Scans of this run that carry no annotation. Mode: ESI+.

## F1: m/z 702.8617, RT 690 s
strong (>30%): 158.9624 226.9498 362.9236 430.9132 566.8853
medium (5-30%): 136.1107 228.9549 294.9317 297.0746 317.0958 361.9385 366.8934 369.1802 380.2918 403.3489 431.9149 432.9131 498.9021 634.8783 672.9227 700.0018 700.3073

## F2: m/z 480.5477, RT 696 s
strong (>30%): 480.5490
medium (5-30%): 226.9484 228.2715 256.2986 441.3446 442.3110
weak (<5%): 241.2660 256.2681 381.2953 388.1937 418.2924 422.4548 441.2942 478.5462

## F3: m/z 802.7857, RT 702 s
strong (>30%): 226.9504 498.9061
medium (5-30%): 95.0830 158.9600 227.9541 245.1392 294.8637 362.9274 430.9154 464.2127 551.2740 566.8896 587.4203 599.8979 634.8755 670.9953 699.4409 709.7378 714.7841 732.4738 732.9856 799.5255

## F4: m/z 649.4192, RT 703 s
strong (>30%): 589.4013 590.4064 649.4196
medium (5-30%): 158.9635 195.1084 226.9512 238.9436 264.2715 301.1894 357.2333 362.9149 378.8971 379.9184 430.9121 447.9091 506.8580 570.8670 590.6278 610.5134 646.4710 646.9468 647.4284

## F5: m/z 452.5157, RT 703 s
strong (>30%): 452.5175
medium (5-30%): 158.9670 184.8897 256.3001 270.0427 301.1790 362.9098 434.2939
weak (<5%): 188.0425 216.9151 315.1895 339.0195 382.2966 450.3338 450.9972

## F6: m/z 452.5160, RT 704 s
strong (>30%): 96.0769 187.0895 218.9847 227.0078 431.0237 450.3495

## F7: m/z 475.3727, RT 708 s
strong (>30%): 121.0944 159.0427 177.0159 201.0464 227.0688 269.0939 270.0934 271.1101 321.0209 363.1033 367.1990 389.4666 419.4840 432.3055 437.5077 471.3302 472.3465 472.7014 472.7431 473.3474 473.7307

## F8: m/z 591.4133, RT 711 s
strong (>30%): 159.0111 163.1494 184.9394 227.0107 237.1753 285.1506 307.2300 348.3940 388.9484 414.4050 431.0329 456.9649 459.4446 475.3848 548.7388 558.7396 567.0280 571.0309 588.5701 588.7042 589.5523 589.6292

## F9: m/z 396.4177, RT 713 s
strong (>30%): 159.0053 204.0573 227.0126 393.4073 394.2922
medium (5-30%): 146.1539 163.0400 225.1909 229.2537 261.2203 317.9887 325.4042 352.9037 358.2455 372.9250 393.3086 394.4639

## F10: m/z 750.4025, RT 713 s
strong (>30%): 709.5684 710.5692 711.5681
medium (5-30%): 159.0035 227.0117 363.0309 416.0719 449.0459 454.4870 475.0547 493.8855 569.0298 570.9022 637.4885 638.8531 695.5599 712.5793 747.0453 748.0405
weak (<5%): 486.8854 618.6979 746.8605

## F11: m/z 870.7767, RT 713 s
strong (>30%): 227.0095
medium (5-30%): 83.0946 159.0073 295.0161 318.9550 352.9406 359.0146 365.1622 422.9296 431.0247 437.2542 456.9474 480.6682 499.0308 537.1428 567.0406 635.0338 657.5233 669.3209 703.0483 706.7078 867.7983

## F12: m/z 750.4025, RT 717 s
strong (>30%): 709.5605 710.5653 711.5614
medium (5-30%): 693.5238 712.5644
weak (<5%): 227.0068 653.4856 694.5315 695.5213 713.5641 747.0330 748.0382

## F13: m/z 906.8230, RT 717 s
strong (>30%): 227.0092 363.0181
medium (5-30%): 159.0052 225.0308 226.0083 228.0153 244.0014 244.1774 295.0218 369.3287 431.0225 433.0306 494.6893 545.6794 567.0223 568.0376 605.6855 635.0385 703.0479 771.0491 839.0524 843.0141

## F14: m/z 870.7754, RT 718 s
strong (>30%): 227.0103
medium (5-30%): 159.0039 189.2002 266.0311 271.0476 295.0445 354.9985 363.0161 401.0811 431.0257 449.4262 499.0251 567.0298 568.0393 571.0308 635.0624 741.0458 832.4991 833.5036 841.0502 868.5954 868.7761

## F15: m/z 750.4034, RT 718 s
strong (>30%): 709.3794 710.3813 711.3803
medium (5-30%): 712.3827 713.3804
weak (<5%): 693.3442 694.3464 695.3509 750.4077

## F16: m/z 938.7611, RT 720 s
strong (>30%): 226.9518
medium (5-30%): 90.9768 158.9603 295.9477 325.2145 362.9293 430.9135 437.1974 459.8654 467.5544 493.2382 498.5036 498.9054 566.8918 634.8811 702.8760 770.8458 771.6878 804.8855 805.1453 827.7116 840.3452

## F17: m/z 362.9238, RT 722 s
strong (>30%): 159.0043 227.0107
medium (5-30%): 120.1481 228.0088
weak (<5%): 91.0002 107.1038 121.0356 160.0118 303.2259 317.2816 360.2666 360.4139 361.2639 361.2969

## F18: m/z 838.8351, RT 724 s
strong (>30%): 227.0704 363.1139 431.1358 567.1865
medium (5-30%): 159.0459 176.0421 228.0719 295.0908 306.3436 359.3983 364.1201 432.1426 499.1591 569.1917 610.8021 635.2033 662.3278 703.2296 704.2531 706.2138 771.2555 817.6582

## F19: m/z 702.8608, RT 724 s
strong (>30%): 159.0469 227.0688 289.2499 345.3416 431.1378
medium (5-30%): 147.1906 292.1652 346.3481 348.2632 361.3271 362.3517 363.1135 401.4312 409.2476 424.3470 431.0232 432.1404 494.8177 499.1637 567.1857 685.0116 700.9886

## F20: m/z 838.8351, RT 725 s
strong (>30%): 227.0086 431.0244 567.0358 703.0358
medium (5-30%): 159.0027 174.9828 229.0137 295.0141 301.2940 314.9450 358.8126 363.0222 499.0267 499.1654 545.6202 569.0522 635.0367 704.0380 756.7196 771.0419 800.5073 835.7378

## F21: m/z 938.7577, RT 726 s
strong (>30%): 227.0081 363.0149 431.0233
medium (5-30%): 159.0044 228.0107 259.9816 277.2478 295.0135 297.7971 312.0021 448.0188 463.4745 528.5699 567.0380 635.0496 666.3909 703.0375 771.0397 801.5551 853.2829 867.7916 870.9867

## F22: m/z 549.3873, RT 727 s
strong (>30%): 489.3654 490.3709
medium (5-30%): 56.0533 226.2484 226.9476 254.2905 276.9261 315.1620 326.3330 367.8869 375.3302 395.2494 464.5176 486.9910 490.3133 491.3720 547.2205 547.3815 547.4257 547.8027 547.8493 549.3860

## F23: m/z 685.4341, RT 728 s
strong (>30%): 685.4348
weak (<5%): 685.7584

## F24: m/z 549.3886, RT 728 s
strong (>30%): 489.3680 490.3721
medium (5-30%): 226.9471 320.2290 491.3696 546.3614 547.4224 549.3927
weak (<5%): 197.1310 275.2173 282.3187 298.9227 319.2148 320.8633 363.1241 430.4304 487.7880 504.8633 507.3708 546.5369 546.7709 547.8511

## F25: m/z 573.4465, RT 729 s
strong (>30%): 319.2217 573.4420
medium (5-30%): 90.9821 169.0978 226.9487 239.1794 320.2128 321.2235 364.3502 371.1618 420.8628 433.3630 494.5590 507.1288 530.5297 558.9525 570.5359 571.3751 571.4338 571.5087

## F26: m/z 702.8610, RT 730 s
strong (>30%): 226.9500 430.9125
medium (5-30%): 147.1153 158.9634 177.0495 228.9607 289.0994 294.9307 294.9546 298.9056 345.1603 362.9240 401.2206 431.9088 432.9133 439.2062 495.2646 498.9034 499.9072 551.3286 566.8882 663.4478

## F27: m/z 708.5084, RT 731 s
strong (>30%): 495.2629 551.3226 663.4506 708.5059
medium (5-30%): 226.9494 345.1617 346.1568 439.2003 440.2057 496.2625 497.2647 498.2732 552.3302 607.3875 608.3915 663.5389 664.4548 704.4088 705.4212
weak (<5%): 148.1270 665.4583 706.4299

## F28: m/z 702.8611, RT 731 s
strong (>30%): 158.9614 226.9492 430.9116 498.8991
medium (5-30%): 90.9763 148.1197 227.9501 289.0931 290.1001 295.9326 305.0790 345.1555 362.9228 383.1411 401.2266 402.4329 495.2664 551.3230 566.8879 634.8676 663.4531 685.4298

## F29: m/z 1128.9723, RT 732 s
strong (>30%): 466.5323 467.5341
medium (5-30%): 226.9470 430.9124 468.5362 515.8907 686.4373 842.8008 855.8228 1128.9795
weak (<5%): 179.0651 227.9585 294.9335 362.9264 463.3654 467.1934 634.8757 687.4395 729.0956 1010.8481 1061.7421 1102.7239

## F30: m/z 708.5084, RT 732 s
strong (>30%): 495.2668 551.3284 663.4540 664.4586 708.5128
medium (5-30%): 147.1175 158.9630 289.0990 345.1697 383.1424 439.2017 440.2063 496.2694 497.2720 552.3334 553.3328 607.3857 608.3985 665.4715 705.4351 705.4833 706.4296

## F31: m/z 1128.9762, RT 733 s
strong (>30%): 466.5366 467.5398
medium (5-30%): 158.9647 226.9508 362.9173 430.9218 464.5268 468.5373 1128.9742
weak (<5%): 301.2107 310.9183 340.3885 349.6679 368.8802 469.5378 470.4439 583.9004 685.4843 702.8715 936.6860 1043.7916 1122.7638

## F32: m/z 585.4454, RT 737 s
strong (>30%): 359.2575 585.4512
medium (5-30%): 143.0883 158.9692 183.1148 226.9497 227.9563 243.9460 331.2255 360.0345 360.2591 362.9269 379.9155 383.2962 446.9283 488.8205
weak (<5%): 192.9407 220.1018 374.2514 430.9154 531.3365 537.6022

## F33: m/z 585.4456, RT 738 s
strong (>30%): 585.4498
medium (5-30%): 158.9614 226.9502 331.2212 359.2575 360.2615 362.9297 582.4444
weak (<5%): 128.9495 200.9740 244.9440 245.1154 254.2957 265.1952 287.3090 294.9362 378.9097 446.8973 456.3654 549.3705 564.4713 582.6654

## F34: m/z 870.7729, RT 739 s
strong (>30%): 226.9510
medium (5-30%): 90.9771 158.0127 263.1248 294.9423 323.8819 353.9052 362.9243 420.9191 425.3408 430.9173 431.9230 466.5369 498.8994 557.0291 566.8899 574.4931 634.8911 702.8610 770.8507 830.3009 867.5598

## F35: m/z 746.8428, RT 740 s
strong (>30%): 709.3804 710.3815
medium (5-30%): 158.9620 200.9521 226.9486 694.3553 711.3779 746.8524
weak (<5%): 230.9292 268.9607 294.9418 388.8442 430.9085 434.8864 495.5703 504.5297 541.3688 623.5894 693.3456 693.4203 698.7292 744.7961

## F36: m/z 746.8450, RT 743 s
strong (>30%): 709.3767 710.3853
medium (5-30%): 158.9624 226.9491 362.9199 608.8645 693.3426 694.3551 711.3734 746.8428
weak (<5%): 242.9249 268.8491 294.9365 467.5575 474.9372 597.2562 631.4407 653.3174 695.3420 711.5071 743.5064 744.8327

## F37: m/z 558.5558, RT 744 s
strong (>30%): 558.5553
medium (5-30%): 158.9588 216.9245 221.9322 226.9471 230.9680 266.9824 357.1755 362.9241 420.8959 422.8764 425.8718 430.9123 431.9162 522.7517 538.5280 555.2935 555.3351 556.4244 556.4620
weak (<5%): 484.4797 554.5386

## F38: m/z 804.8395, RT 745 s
strong (>30%): 146.1166 226.9503 430.9122 498.8976
medium (5-30%): 112.0630 121.1002 136.1145 146.1558 158.9605 227.9486 256.9605 294.9388 301.2086 322.8702 334.9367 362.9242 431.9224 466.5462 500.9024 566.9099 634.8668 708.4517

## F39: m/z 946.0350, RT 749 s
strong (>30%): 466.5294 467.5326
medium (5-30%): 197.9777 226.9496 242.9297 286.2302 294.9409 362.9295 430.9102 468.5397 481.2098 492.7567 531.5040 566.9009 582.8696 587.5448 617.1793 651.8806 736.9174 812.8489 831.3041 867.7333

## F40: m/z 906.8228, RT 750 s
strong (>30%): 226.9506 362.9250 634.8784 702.8615
medium (5-30%): 158.9633 227.9533 294.9328 420.8879 430.9126 461.2312 466.5340 474.2307 494.5703 495.5694 498.8914 566.8835 598.6241 770.8497 772.8809 794.3030 850.8598 903.5558

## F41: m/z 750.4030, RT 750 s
strong (>30%): 709.3777 710.3860 711.3751
medium (5-30%): 219.1037 226.9486 294.9413 362.9219 430.9068 557.5190 686.4369 693.3463 695.3497 712.3841 746.8521 747.5551 747.8581 750.4064
weak (<5%): 330.9930 388.9455 494.5863 566.9247 709.0091

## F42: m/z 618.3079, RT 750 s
strong (>30%): 315.0549 317.0523 333.0656 335.0635 521.2237 523.2233 577.2849
medium (5-30%): 136.1093 226.9520 287.1012 316.0569 334.0690 336.0642 343.0592 522.2242 524.2276 562.2510 564.2536 565.2606 578.2850 579.2871 580.2885

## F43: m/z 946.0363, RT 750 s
strong (>30%): 466.5338 467.5375
medium (5-30%): 226.9499 495.5606
weak (<5%): 105.0730 158.9639 242.9405 282.9013 329.1596 362.9233 410.4350 466.7166 480.5300 558.5640 566.8773 573.1546 607.3875 627.3714 796.8461 799.6803 917.5607 943.6197

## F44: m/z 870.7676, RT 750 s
strong (>30%): 226.9509
medium (5-30%): 158.9635 194.1248 222.2348 233.2970 263.1652 270.9714 294.9343 338.9303 362.9222 430.9137 464.5028 466.5338 530.8285 566.8860 567.9061 634.8879 653.5526 702.8668 720.7111 867.5807 868.5892

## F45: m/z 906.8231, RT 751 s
strong (>30%): 226.9495 362.9240
medium (5-30%): 158.9625 227.9526 270.9576 430.9124 494.5673 498.9028 566.8845 634.8710 635.8734 702.8579 704.8637 770.8495 771.8307 903.5531 904.5605
weak (<5%): 216.9343 363.9260 369.2940 567.4447 771.3360

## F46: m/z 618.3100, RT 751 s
strong (>30%): 315.0558 333.0648 335.0658 521.2210 522.2221 523.2215 577.2833 578.2849 579.2812
medium (5-30%): 226.9512 289.0973 316.0604 317.0510 318.0541 334.0693 336.0703 362.9184 524.2188 562.2499 564.2480 565.2444 580.2877

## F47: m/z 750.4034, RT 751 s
strong (>30%): 709.3762 710.3810 711.3754
medium (5-30%): 159.9663 226.9503 269.0999 362.9199 430.9101 495.5594 498.8977 555.4565 619.5327 624.8398 660.8065 685.4293 693.3426 694.3503 712.3759 713.3781 746.8439 747.8383 748.8436

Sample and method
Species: Cyanobacteria
MS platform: maXis
Preparation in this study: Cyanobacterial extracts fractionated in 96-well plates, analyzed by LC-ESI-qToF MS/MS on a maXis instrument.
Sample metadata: method: LC-ESI-qToF MS/MS, maXis
Dataset: Cyanobacteria
